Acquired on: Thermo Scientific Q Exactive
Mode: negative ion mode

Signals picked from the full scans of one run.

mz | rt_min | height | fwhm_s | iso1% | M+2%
505.978 | 9.28 | 1.6e5 | 6 | 14 | -
161.936 | 9.28 | 3.9e4 | 8 | - | -
141.070 | 9.29 | 1.9e5 | 4 | - | -
97.000 | 9.29 | 8.9e4 | 3 | - | -
282.958 | 9.29 | 3.7e4 | 3 | - | -
260.976 | 9.30 | 6.1e4 | 5 | - | -
252.987 | 9.30 | 5.1e4 | 6 | - | -
293.997 | 9.31 | 2.0e5 | 3 | - | -
173.009 | 9.31 | 1.8e5 | 9 | - | -
159.939 | 9.31 | 1.6e5 | 11 | - | -
195.906 | 9.31 | 1.4e5 | 5 | - | -
337.040 | 9.31 | 1.2e5 | 2 | - | -
114.019 | 9.31 | 7.3e4 | 5 | - | -
118.927 | 9.31 | 6.5e4 | 12 | - | -
161.914 | 9.31 | 6.1e4 | 6 | - | -
298.003 | 9.31 | 5.1e4 | 2 | - | -
192.911 | 9.31 | 4.8e4 | 5 | - | -
83.001 | 9.31 | 4.4e4 | 10 | - | -
161.009 | 9.31 | 4.1e4 | 12 | - | -
156.944 | 9.31 | 3.5e4 | 7 | - | -
295.993 | 9.31 | 3.5e4 | 3 | - | -
217.016 | 9.32 | 9.1e4 | 6 | - | -
216.854 | 9.32 | 6.8e4 | 4 | - | -
171.910 | 9.32 | 5.1e4 | 9 | - | -
186.992 | 9.32 | 5.0e4 | 5 | - | -
252.924 | 9.32 | 3.0e4 | 2 | - | -
117.929 | 9.33 | 2.6e5 | 12 | - | -
114.934 | 9.33 | 1.2e5 | 12 | - | -
274.872 | 9.33 | 1.2e5 | 3 | - | -
115.921 | 9.33 | 1.1e5 | 6 | - | -
225.004 | 9.33 | 3.7e4 | 13 | - | -
378.886 | 9.33 | 3.5e4 | 5 | - | -
152.986 | 9.34 | 1.0e5 | 7 | - | -
338.066 | 9.34 | 8.4e4 | 7 | - | -
184.955 | 9.34 | 7.8e4 | 5 | - | -
264.942 | 9.34 | 5.5e4 | 4 | - | -
532.840 | 9.34 | 5.1e4 | 9 | - | -
267.900 | 9.34 | 4.4e4 | 2 | - | -
135.895 | 9.34 | 4.1e4 | 13 | - | -
198.017 | 9.34 | 3.5e4 | 10 | - | -
163.025 | 9.34 | 3.4e4 | 11 | - | -
314.880 | 9.34 | 3.3e4 | 3 | - | -
284.911 | 9.35 | 3.4e5 | 5 | 10 | 8
196.885 | 9.35 | 1.3e5 | 2 | - | -
136.892 | 9.35 | 1.2e5 | 12 | - | -
174.988 | 9.35 | 1.1e5 | 9 | - | -
285.963 | 9.35 | 9.1e4 | 5 | - | -
282.953 | 9.35 | 8.1e4 | 5 | - | -
158.916 | 9.35 | 6.3e4 | 4 | - | -
210.992 | 9.35 | 5.7e4 | 9 | - | -
267.952 | 9.35 | 5.4e4 | 4 | - | -
523.998 | 9.35 | 5.4e4 | 6 | - | -
290.945 | 9.35 | 5.3e4 | 5 | - | -
280.909 | 9.35 | 4.7e4 | 8 | - | -
140.963 | 9.36 | 1.4e5 | 10 | - | -
194.927 | 9.36 | 5.9e4 | 5 | - | -
198.893 | 9.37 | 2.9e5 | 3 | - | -
282.962 | 9.37 | 1.4e5 | 10 | - | -
496.108 | 9.37 | 3.5e4 | 5 | - | -
140.964 | 9.38 | 1.4e5 | 5 | - | -
196.807 | 9.38 | 1.2e5 | 8 | - | -
219.012 | 9.38 | 7.6e4 | 9 | - | -
226.830 | 9.38 | 5.6e4 | 7 | - | -
383.949 | 9.38 | 5.0e4 | 6 | - | -
380.939 | 9.38 | 4.1e4 | 7 | - | -
385.898 | 9.38 | 3.1e4 | 3 | - | -
179.884 | 9.39 | 1.8e5 | 10 | - | -
285.972 | 9.39 | 1.7e5 | 7 | - | -
186.965 | 9.39 | 7.2e4 | 12 | - | -
295.986 | 9.39 | 6.7e4 | 20 | - | -
174.934 | 9.39 | 6.2e4 | 12 | - | -
294.825 | 9.39 | 4.1e4 | 4 | - | -
264.952 | 9.39 | 4.1e4 | 5 | - | -
267.962 | 9.39 | 3.7e4 | 6 | - | -
132.923 | 9.39 | 3.6e4 | 10 | - | -
296.982 | 9.40 | 2.8e5 | 20 | - | -
510.858 | 9.40 | 1.4e5 | 20 | - | -
410.563 | 9.40 | 1.1e5 | 6 | 42 | -
496.863 | 9.40 | 1.1e5 | 12 | - | -
209.030 | 9.40 | 4.2e4 | 8 | - | -
89.991 | 9.40 | 3.5e4 | 5 | - | -
293.958 | 9.40 | 3.5e4 | 7 | - | -
201.936 | 9.40 | 3.3e4 | 6 | - | -
354.838 | 9.40 | 3.2e4 | 6 | - | -
294.871 | 9.41 | 1.3e5 | 9 | - | -
198.983 | 9.41 | 6.3e4 | 19 | - | -
118.999 | 9.41 | 4.1e4 | 9 | - | -
706.812 | 9.41 | 3.9e4 | 7 | - | -
290.948 | 9.41 | 3.7e4 | 7 | - | -
288.996 | 9.41 | 3.4e4 | 9 | - | -
398.886 | 9.42 | 1.5e5 | 15 | - | -
294.927 | 9.42 | 1.2e5 | 13 | - | -
254.959 | 9.42 | 1.2e5 | 40 | - | -
608.835 | 9.42 | 9.9e4 | 16 | - | -
116.983 | 9.42 | 6.7e4 | 9 | - | -
300.909 | 9.42 | 5.0e4 | 12 | - | -
180.883 | 9.42 | 4.3e4 | 9 | - | -
185.155 | 9.42 | 3.7e4 | 31 | - | -
122.966 | 9.42 | 3.6e4 | 19 | - | -
330.879 | 9.42 | 3.2e4 | 3 | - | -
610.799 | 9.43 | 1.3e5 | 12 | - | -
180.900 | 9.43 | 7.4e4 | 12 | - | -
232.902 | 9.43 | 6.3e4 | 16 | - | -
397.889 | 9.43 | 4.6e4 | 11 | - | -
312.172 | 9.43 | 4.5e4 | 50 | - | -
392.904 | 9.43 | 3.8e4 | 12 | - | -
330.870 | 9.43 | 3.3e4 | 4 | - | -
228.118 | 9.43 | 3.2e4 | 3 | - | -
334.879 | 9.44 | 2.0e5 | 29 | - | -
512.822 | 9.44 | 1.8e5 | 12 | - | -
202.932 | 9.44 | 1.0e5 | 14 | - | -
278.949 | 9.44 | 5.2e4 | 8 | - | -
546.929 | 9.44 | 3.4e4 | 13 | - | -
326.187 | 9.44 | 3.4e4 | 62 | - | -
195.950 | 9.45 | 7.3e4 | 12 | - | -
139.980 | 9.45 | 6.7e4 | 17 | - | -
138.980 | 9.45 | 5.6e4 | 16 | - | -
500.971 | 9.45 | 5.3e4 | 6 | - | -
140.977 | 9.46 | 2.0e5 | 20 | - | -
586.853 | 9.46 | 1.3e5 | 10 | - | -
79.963 | 9.46 | 6.4e4 | 17 | - | -
220.943 | 9.46 | 4.9e4 | 6 | - | -
458.853 | 9.46 | 4.9e4 | 32 | - | -
362.050 | 9.46 | 4.5e4 | 4 | - | -
139.076 | 9.46 | 3.8e4 | 3 | - | -
213.077 | 9.46 | 3.8e4 | 6 | - | -
178.940 | 9.47 | 1.7e5 | 15 | - | -
114.020 | 9.47 | 5.3e4 | 10 | - | -
684.830 | 9.47 | 5.1e4 | 8 | - | -
132.946 | 9.47 | 4.2e4 | 18 | - | -
178.960 | 9.47 | 3.5e4 | 5 | - | -
305.069 | 9.47 | 3.2e4 | 8 | - | -
644.907 | 9.48 | 6.1e4 | 16 | - | -
179.976 | 9.48 | 4.1e4 | 7 | - | -
196.932 | 9.48 | 3.7e4 | 6 | - | -
213.186 | 9.48 | 3.4e4 | 364 | - | -
194.030 | 9.49 | 3.5e5 | 58 | - | -
97.974 | 9.49 | 1.7e5 | 18 | - | -
414.846 | 9.49 | 1.2e5 | 10 | - | -
742.883 | 9.49 | 5.4e4 | 14 | - | -
297.986 | 9.49 | 4.0e4 | 6 | - | -
495.866 | 9.49 | 3.5e4 | 9 | - | -
425.080 | 9.50 | 6.2e4 | 11 | - | -
97.959 | 9.50 | 5.1e4 | 21 | - | -
292.762 | 9.50 | 4.3e4 | 13 | - | -
144.992 | 9.52 | 3.1e4 | 12 | - | -
194.860 | 9.53 | 1.5e5 | 14 | - | -
195.034 | 9.53 | 1.3e5 | 4 | - | -
177.012 | 9.53 | 7.7e4 | 10 | - | -
423.161 | 9.53 | 4.4e4 | 27 | - | -
140.964 | 9.54 | 1.5e5 | 5 | - | -
289.115 | 9.54 | 6.5e4 | 8 | - | -
432.856 | 9.54 | 3.7e4 | 12 | - | -
156.998 | 9.55 | 8.4e4 | 79 | - | -
409.145 | 9.55 | 4.7e4 | 34 | - | -
98.964 | 9.55 | 4.3e4 | 19 | - | -
180.923 | 9.56 | 3.9e4 | 6 | - | -
85.999 | 9.57 | 1.9e5 | 5 | - | -
292.915 | 9.57 | 7.1e4 | 9 | - | -
175.946 | 9.57 | 7.0e4 | 24 | - | -
180.033 | 9.57 | 3.7e4 | 45 | - | -
97.976 | 9.57 | 3.1e4 | 15 | - | -
134.865 | 9.58 | 4.6e4 | 16 | - | -
78.937 | 9.59 | 3.1e5 | 4 | - | -
98.956 | 9.61 | 2.2e5 | 22 | - | -
194.927 | 9.62 | 8.9e4 | 11 | - | -
141.070 | 9.63 | 1.7e5 | 13 | - | -
371.538 | 9.65 | 1.4e5 | 7 | - | -
176.861 | 9.65 | 3.7e4 | 8 | - | -
113.024 | 9.66 | 1.2e5 | 20 | - | -
175.025 | 9.66 | 6.5e4 | 8 | - | -
434.864 | 9.66 | 5.5e4 | 28 | - | -
352.890 | 9.66 | 4.1e4 | 26 | - | -
289.511 | 9.67 | 5.8e4 | 6 | 37 | -
403.998 | 9.67 | 4.9e4 | 5 | - | -
323.028 | 9.67 | 4.9e4 | 5 | - | -
114.020 | 9.67 | 4.6e4 | 53 | - | -
582.037 | 9.68 | 1.9e5 | 5 | 27 | -
292.020 | 9.68 | 1.9e5 | 5 | - | -
584.043 | 9.68 | 6.1e4 | 6 | - | -
290.515 | 9.68 | 3.9e4 | 6 | - | -
134.866 | 9.68 | 3.5e4 | 8 | - | -
265.042 | 9.70 | 1.3e5 | 8 | - | -
259.022 | 9.71 | 6.1e4 | 8 | - | -
140.963 | 9.72 | 1.7e5 | 6 | - | -
96.956 | 9.72 | 3.8e4 | 15 | - | -
176.943 | 9.72 | 3.4e4 | 38 | - | -
297.153 | 9.73 | 1.0e5 | 77 | - | -
156.998 | 9.73 | 7.9e4 | 10 | - | -
701.942 | 9.73 | 5.6e4 | 7 | - | -
506.352 | 9.73 | 4.4e4 | 2 | - | -
252.992 | 9.73 | 3.5e4 | 8 | - | -
248.973 | 9.73 | 3.2e4 | 32 | - | -
603.965 | 9.74 | 3.0e5 | 8 | 10 | -
165.041 | 9.74 | 3.3e4 | 10 | - | -
252.490 | 9.75 | 3.0e5 | 8 | - | -
312.464 | 9.75 | 8.3e4 | 7 | - | -
190.936 | 9.75 | 4.9e4 | 8 | - | -
505.625 | 9.75 | 4.9e4 | 8 | - | -
301.474 | 9.75 | 4.4e4 | 6 | - | -
238.981 | 9.75 | 3.0e4 | 16 | - | -
625.947 | 9.76 | 1.0e5 | 10 | - | -
587.978 | 9.76 | 6.8e4 | 9 | - | -
138.971 | 9.76 | 5.8e4 | 62 | - | -
320.452 | 9.76 | 4.5e4 | 6 | - | -
236.948 | 9.76 | 3.3e4 | 13 | - | -
527.970 | 9.77 | 2.4e5 | 9 | 11 | -
506.354 | 9.77 | 4.7e4 | 5 | - | -
723.924 | 9.77 | 4.3e4 | 10 | - | -
78.981 | 9.78 | 2.6e5 | 11 | - | -
263.475 | 9.78 | 2.0e5 | 8 | - | -
236.903 | 9.78 | 1.2e5 | 48 | - | -
293.486 | 9.79 | 8.4e4 | 8 | - | -
83.001 | 9.79 | 3.9e4 | 4 | - | -
140.964 | 9.80 | 1.7e5 | 8 | - | -
135.051 | 9.80 | 4.1e4 | 31 | - | -
273.002 | 9.81 | 1.6e5 | 8 | - | -
279.022 | 9.81 | 3.8e4 | 8 | - | -
370.979 | 9.82 | 4.1e4 | 6 | - | -
402.011 | 9.84 | 1.0e5 | 8 | - | -
78.936 | 9.85 | 1.6e5 | 12 | - | -
164.021 | 9.85 | 6.4e4 | 27 | - | -
274.872 | 9.85 | 5.6e4 | 19 | - | -
140.963 | 9.87 | 1.6e5 | 5 | - | -
78.981 | 9.88 | 1.7e5 | 5 | - | -
336.887 | 9.89 | 8.0e4 | 55 | - | -
156.998 | 9.92 | 8.9e4 | 11 | - | -
314.880 | 9.92 | 4.7e4 | 20 | - | -
95.976 | 9.92 | 4.4e4 | 41 | - | -
97.001 | 9.94 | 3.1e5 | 2 | - | -
105.955 | 9.94 | 3.1e4 | 8 | - | -
97.000 | 9.99 | 2.8e5 | 3 | - | -
85.999 | 9.99 | 2.2e5 | 349 | - | -
475.989 | 9.99 | 5.2e4 | 19 | - | -
337.040 | 9.99 | 3.3e4 | 34 | - | -
97.000 | 10.00 | 3.2e5 | 3 | - | -
171.139 | 10.00 | 1.1e5 | 351 | - | -
140.963 | 10.01 | 1.9e5 | 7 | - | -
83.001 | 10.01 | 4.4e4 | 25 | - | -
294.993 | 10.02 | 2.1e5 | 30 | 9 | -
190.935 | 10.03 | 5.5e4 | 25 | - | -
165.040 | 10.03 | 3.1e4 | 13 | - | -
97.000 | 10.04 | 3.2e5 | 5 | - | -
378.012 | 10.04 | 9.5e4 | 22 | - | -
252.924 | 10.04 | 6.1e4 | 33 | - | -
362.039 | 10.04 | 5.3e4 | 24 | - | -
191.106 | 10.05 | 3.9e4 | 15 | - | -
83.050 | 10.05 | 3.2e4 | 9 | - | -
293.997 | 10.06 | 5.3e4 | 28 | - | -
234.914 | 10.06 | 4.3e4 | 35 | - | -
167.973 | 10.06 | 3.7e4 | 15 | - | -
168.112 | 10.06 | 3.6e4 | 13 | - | -
96.939 | 10.07 | 2.1e5 | 4 | - | -
159.965 | 10.09 | 3.4e5 | 33 | - | -
141.070 | 10.09 | 1.8e5 | 7 | - | -
442.017 | 10.09 | 8.9e4 | 13 | - | -
324.083 | 10.09 | 5.0e4 | 26 | - | -
112.012 | 10.09 | 3.3e4 | 52 | - | -
425.146 | 10.09 | 3.2e4 | 17 | - | -
259.022 | 10.12 | 6.7e4 | 10 | - | -
399.994 | 10.12 | 5.8e4 | 29 | - | -
242.202 | 10.13 | 3.9e4 | 15 | - | -
168.113 | 10.13 | 3.5e4 | 19 | - | -
122.985 | 10.15 | 1.6e5 | 27 | - | -
244.084 | 10.15 | 5.3e4 | 20 | - | -
104.021 | 10.15 | 4.7e4 | 174 | - | -
497.971 | 10.15 | 3.7e4 | 25 | - | -
192.911 | 10.16 | 3.2e4 | 30 | - | -
240.977 | 10.18 | 5.7e4 | 10 | - | -
504.943 | 10.18 | 3.9e4 | 10 | - | -
189.040 | 10.18 | 3.2e4 | 72 | - | -
387.117 | 10.18 | 3.2e4 | 11 | - | -
96.939 | 10.19 | 3.0e5 | 13 | - | -
97.000 | 10.19 | 2.7e5 | 7 | - | -
402.995 | 10.19 | 2.2e5 | 10 | - | -
161.082 | 10.19 | 3.7e4 | 206 | - | -
97.000 | 10.20 | 2.5e5 | 6 | - | -
105.955 | 10.20 | 3.4e4 | 18 | - | -
141.071 | 10.21 | 1.9e5 | 8 | - | -
191.104 | 10.21 | 5.6e4 | 33 | - | -
195.906 | 10.22 | 8.9e4 | 31 | - | -
156.998 | 10.23 | 8.9e4 | 18 | - | -
190.935 | 10.24 | 5.6e4 | 32 | - | -
132.086 | 10.24 | 4.9e4 | 32 | - | -
140.963 | 10.25 | 1.9e5 | 4 | - | -
83.001 | 10.25 | 4.4e4 | 44 | - | -
241.959 | 10.25 | 3.7e4 | 22 | - | -
141.070 | 10.27 | 1.9e5 | 5 | - | -
98.974 | 10.30 | 1.3e5 | 22 | - | -
97.000 | 10.31 | 2.1e5 | 4 | - | -
236.953 | 10.31 | 4.3e4 | 28 | - | -
191.105 | 10.31 | 4.2e4 | 7 | - | -
173.104 | 10.35 | 3.6e5 | 30 | - | -
78.937 | 10.35 | 7.1e4 | 6 | - | -
165.041 | 10.35 | 3.0e4 | 150 | - | -
97.000 | 10.37 | 1.7e5 | 8 | - | -
78.981 | 10.37 | 7.1e4 | 9 | - | -
96.939 | 10.38 | 1.6e5 | 11 | - | -
179.038 | 10.39 | 1.6e5 | 23 | - | -
156.998 | 10.39 | 8.8e4 | 9 | - | -
652.171 | 10.44 | 4.1e4 | 8 | - | -
78.937 | 10.48 | 5.8e4 | 11 | - | -
78.982 | 10.48 | 5.1e4 | 12 | - | -
141.071 | 10.51 | 1.5e5 | 5 | - | -
96.939 | 10.51 | 1.5e5 | 12 | - | -
97.001 | 10.51 | 1.2e5 | 13 | - | -
105.955 | 10.52 | 3.9e4 | 17 | - | -
333.531 | 10.52 | 3.7e4 | 6 | - | -
306.067 | 10.56 | 4.9e4 | 12 | - | -
334.528 | 10.56 | 3.5e4 | 10 | - | -
140.963 | 10.58 | 1.9e5 | 10 | - | -
667.064 | 10.59 | 2.6e5 | 10 | 25 | 46
333.029 | 10.59 | 2.4e5 | 10 | - | -
334.026 | 10.59 | 1.1e5 | 10 | - | -
156.998 | 10.59 | 8.4e4 | 9 | - | -
633.126 | 10.59 | 6.6e4 | 12 | 28 | -
333.531 | 10.59 | 4.8e4 | 7 | - | -
764.050 | 10.59 | 3.6e4 | 7 | - | -
620.020 | 10.59 | 3.3e4 | 9 | - | -
96.960 | 10.60 | 2.1e5 | 3 | - | -
306.040 | 10.65 | 4.1e4 | 15 | - | -
179.038 | 10.67 | 1.8e5 | 36 | - | -
402.011 | 10.67 | 4.6e4 | 19 | - | -
83.049 | 10.67 | 4.2e4 | 17 | - | -
105.955 | 10.67 | 3.6e4 | 6 | - | -
481.977 | 10.68 | 9.1e4 | 15 | - | -
83.001 | 10.68 | 4.2e4 | 6 | - | -
156.998 | 10.70 | 8.5e4 | 6 | - | -
423.030 | 10.71 | 9.6e4 | 19 | - | -
298.931 | 10.75 | 5.2e4 | 230 | - | -
217.108 | 10.75 | 3.5e4 | 64 | - | -
291.145 | 10.77 | 3.6e4 | 160 | - | -
156.998 | 10.78 | 9.3e4 | 7 | - | -
140.964 | 10.80 | 1.5e5 | 6 | - | -
97.001 | 10.80 | 9.1e4 | 3 | - | -
156.998 | 10.89 | 8.1e4 | 3 | - | -
141.071 | 10.90 | 1.9e5 | 11 | - | -
83.049 | 10.90 | 4.4e4 | 49 | - | -
140.963 | 10.94 | 1.9e5 | 20 | - | -
141.072 | 10.94 | 5.7e4 | 5 | - | -
521.983 | 10.96 | 6.7e4 | 29 | - | -
442.017 | 10.96 | 5.3e4 | 25 | - | -
140.963 | 11.02 | 1.8e5 | 6 | - | -
140.963 | 11.07 | 1.8e5 | 4 | - | -
96.939 | 11.07 | 8.0e4 | 12 | - | -
215.092 | 11.07 | 7.3e4 | 351 | - | -
535.084 | 11.08 | 1.3e5 | 10 | 42 | -
78.937 | 11.08 | 3.2e4 | 10 | - | -
105.955 | 11.09 | 3.1e4 | 11 | - | -
97.000 | 11.13 | 7.8e4 | 7 | - | -
83.049 | 11.13 | 4.2e4 | 8 | - | -
140.963 | 11.17 | 1.7e5 | 6 | - | -
105.017 | 11.20 | 8.6e4 | 176 | - | -
97.000 | 11.20 | 7.4e4 | 8 | - | -
83.049 | 11.20 | 4.1e4 | 10 | - | -
96.939 | 11.24 | 6.1e4 | 4 | - | -
83.001 | 11.24 | 3.6e4 | 13 | - | -
156.998 | 11.26 | 8.9e4 | 14 | - | -
217.108 | 11.26 | 3.1e4 | 9 | - | -
140.964 | 11.27 | 1.7e5 | 4 | - | -
265.057 | 11.28 | 4.0e4 | 26 | - | -
289.129 | 11.28 | 3.0e4 | 168 | - | -
98.974 | 11.29 | 4.6e4 | 21 | - | -
227.101 | 11.31 | 9.2e4 | 39 | - | -
156.998 | 11.33 | 8.3e4 | 8 | - | -
141.071 | 11.35 | 1.6e5 | 6 | - | -
83.049 | 11.36 | 4.4e4 | 48 | - | -
141.071 | 11.37 | 1.8e5 | 15 | - | -
83.001 | 11.44 | 4.2e4 | 31 | - | -
156.998 | 11.45 | 7.8e4 | 10 | - | -
217.108 | 11.46 | 3.2e4 | 8 | - | -
141.071 | 11.47 | 1.7e5 | 9 | - | -
98.974 | 11.49 | 3.3e4 | 3 | - | -
105.955 | 11.56 | 3.3e4 | 11 | - | -
83.001 | 11.58 | 3.6e4 | 10 | - | -
156.998 | 11.62 | 8.2e4 | 4 | - | -
140.963 | 11.63 | 1.3e5 | 8 | - | -
98.974 | 11.68 | 3.5e4 | 4 | - | -
140.963 | 11.69 | 1.7e5 | 9 | - | -
96.939 | 11.70 | 5.9e4 | 15 | - | -
83.001 | 11.70 | 4.1e4 | 15 | - | -
98.974 | 11.75 | 3.3e4 | 5 | - | -
141.071 | 11.78 | 1.7e5 | 8 | - | -
140.963 | 11.80 | 1.5e5 | 5 | - | -
140.963 | 11.87 | 1.7e5 | 6 | - | -
155.874 | 11.97 | 3.5e4 | 180 | - | -
141.071 | 12.04 | 1.7e5 | 22 | - | -
140.964 | 12.05 | 1.7e5 | 15 | - | -
98.974 | 12.05 | 3.0e4 | 5 | - | -
156.998 | 12.06 | 9.4e4 | 41 | - | -
105.955 | 12.12 | 3.4e4 | 39 | - | -
98.974 | 12.13 | 3.6e4 | 6 | - | -
146.966 | 12.14 | 2.6e5 | 132 | - | -
83.001 | 12.30 | 4.1e4 | 4 | - | -
140.962 | 12.32 | 5.2e4 | 3 | - | -
97.000 | 12.34 | 5.3e4 | 40 | - | -
83.049 | 12.34 | 4.5e4 | 34 | - | -
96.939 | 12.34 | 3.8e4 | 8 | - | -
105.955 | 12.34 | 3.1e4 | 6 | - | -
231.087 | 12.36 | 5.5e4 | 342 | - | -
